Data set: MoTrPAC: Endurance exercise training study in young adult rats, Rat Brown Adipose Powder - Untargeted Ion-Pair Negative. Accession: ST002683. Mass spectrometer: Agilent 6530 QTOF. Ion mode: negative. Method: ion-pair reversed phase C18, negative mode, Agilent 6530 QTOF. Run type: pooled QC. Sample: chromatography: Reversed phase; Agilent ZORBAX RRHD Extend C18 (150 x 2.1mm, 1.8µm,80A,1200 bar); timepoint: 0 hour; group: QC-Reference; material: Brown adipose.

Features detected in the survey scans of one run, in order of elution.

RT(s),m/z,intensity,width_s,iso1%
827,796.494,4.7e3,6,-
827,782.481,4.2e3,6,-
827,746.041,3.7e3,43,-
827,712.412,2.8e3,7,-
827,750.047,2.7e3,39,-
827,859.050,2.4e3,9,-
828,280.159,3.8e3,71,-
828,740.047,3.7e3,40,-
828,848.063,2.1e3,22,-
829,323.186,4.7e3,5,29
829,633.014,4.0e3,9,48
829,665.019,3.6e3,14,-
829,703.025,3.1e3,12,-
829,758.045,2.8e3,46,-
829,696.033,2.8e3,9,-
829,575.013,2.6e3,13,-
829,800.049,2.5e3,6,-
829,352.245,2.0e3,68,-
829,982.020,1.9e3,13,-
829,527.002,1.9e3,9,-
830,525.270,6.9e3,6,-
830,579.013,2.8e3,9,-
830,798.051,2.7e3,13,-
830,854.055,2.6e3,52,-
830,642.032,2.4e3,18,-
830,628.028,2.1e3,7,-
830,626.018,2.0e3,9,-
830,558.328,1.9e3,4,-
831,496.305,5.9e3,8,32
831,691.025,3.8e3,12,-
831,661.024,3.1e3,10,-
831,569.013,2.8e3,5,-
831,666.031,2.2e3,6,-
831,493.329,2.0e3,6,-
832,632.017,2.3e3,13,-
832,830.064,2.0e3,13,-
833,514.361,2.8e3,5,-
833,472.255,2.4e3,9,-
833,549.008,2.1e3,8,-
833,544.279,2.1e3,8,-
833,820.049,2.0e3,6,-
834,756.046,2.0e3,9,-
834,1097.049,2.0e3,7,-
834,670.025,1.9e3,8,-
835,426.260,4.2e3,7,-
835,826.035,2.6e3,13,63
835,1079.053,2.1e3,8,-
835,817.044,1.9e3,6,-
835,869.053,1.9e3,8,-
836,473.221,3.5e3,18,-
836,389.308,3.3e3,26,-
836,991.040,1.9e3,8,-
836,954.050,1.9e3,28,-
838,316.910,8.1e3,8,-
838,980.993,4.4e3,8,-
838,954.214,2.2e3,25,-
839,1038.021,5.8e3,30,-
839,953.043,5.5e3,53,-
839,498.291,3.7e3,7,-
839,1115.056,2.8e3,16,-
839,391.289,2.6e3,25,-
839,1191.063,2.6e3,10,-
839,1179.063,2.5e3,12,-
839,1093.049,2.5e3,12,-
839,1151.054,2.5e3,16,-
839,1073.048,2.5e3,14,-
839,1147.056,2.4e3,13,-
839,1189.062,2.4e3,13,-
839,987.044,2.0e3,11,-
839,971.041,2.0e3,14,-
839,1007.039,2.0e3,10,-
839,949.045,1.9e3,9,-
840,1166.696,8.0e3,13,-
840,471.264,5.3e3,18,-
840,1163.057,3.2e3,12,-
840,1149.057,3.1e3,13,-
840,1039.038,2.9e3,14,-
840,1141.055,2.9e3,8,-
840,1169.059,2.8e3,12,-
840,1117.051,2.7e3,12,-
840,1113.059,2.6e3,11,-
840,1021.043,2.4e3,11,-
840,1069.045,2.3e3,14,-
840,1157.063,2.3e3,13,-
840,1127.055,2.3e3,14,-
840,1197.064,2.2e3,16,-
840,993.045,2.2e3,14,-
840,1061.046,2.1e3,13,-
840,1100.064,2.0e3,8,-
840,939.033,2.0e3,13,-
840,969.043,1.9e3,7,-
841,231.935,7.3e3,8,-
841,953.008,5.5e3,8,-
841,280.149,3.3e3,8,-
841,402.284,2.4e3,7,-
841,834.009,2.1e3,25,-
841,1086.023,2.0e3,7,-
842,947.028,1.9e3,10,-
843,471.247,7.0e3,8,-
843,171.133,5.1e3,4,-
